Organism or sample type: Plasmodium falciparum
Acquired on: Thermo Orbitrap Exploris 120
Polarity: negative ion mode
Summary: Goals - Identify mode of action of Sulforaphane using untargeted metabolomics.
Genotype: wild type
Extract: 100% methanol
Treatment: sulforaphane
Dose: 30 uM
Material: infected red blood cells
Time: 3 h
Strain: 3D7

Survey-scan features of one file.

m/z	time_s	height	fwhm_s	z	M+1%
191.020	968	5.2e5	4	-	-
74.994	971	1.3e5	112	-	-
166.054	974	4.0e5	23	-	-
272.894	983	9.0e4	20	-	-
139.007	985	8.8e4	30	-	-
93.001	986	9.3e4	207	-	-
208.934	986	7.3e4	26	-	-
286.079	987	3.3e5	147	-	-
166.054	987	4.4e5	13	-	-
372.222	991	2.9e5	109	-	-
165.041	994	1.3e5	86	-	-
569.265	995	3.3e5	4	-	-
272.883	995	3.3e5	4	-	-
192.911	995	2.7e5	5	-	-
117.929	995	1.8e5	5	-	-
284.920	995	1.3e5	5	-	-
118.918	995	1.2e5	4	-	-
143.916	995	1.1e5	4	-	-
597.387	997	1.5e5	58	-	-
121.041	997	1.3e5	46	-	-
195.086	999	2.2e5	21	1	9
229.062	999	1.5e5	20	1	10
178.060	999	8.1e4	19	-	-
131.083	999	4.1e5	17	-	-
370.235	999	7.0e4	36	-	-
369.198	1000	2.7e5	13	-	-
521.328	1000	1.9e5	12	1	19
213.084	1000	1.5e5	20	1	12
347.216	1001	1.9e5	13	1	13
460.190	1001	9.7e4	21	1	16
369.186	1001	9.0e4	13	-	-
184.994	1002	1.1e5	37	-	-
384.192	1003	1.7e5	20	1	13
167.983	1005	1.1e5	34	-	-
387.240	1009	7.0e4	54	-	-
273.891	1015	7.5e4	17	-	-
143.916	1015	7.3e4	13	-	-
166.054	1022	5.1e5	18	-	-
187.061	1022	7.5e4	136	-	-
272.894	1022	1.2e5	44	-	-
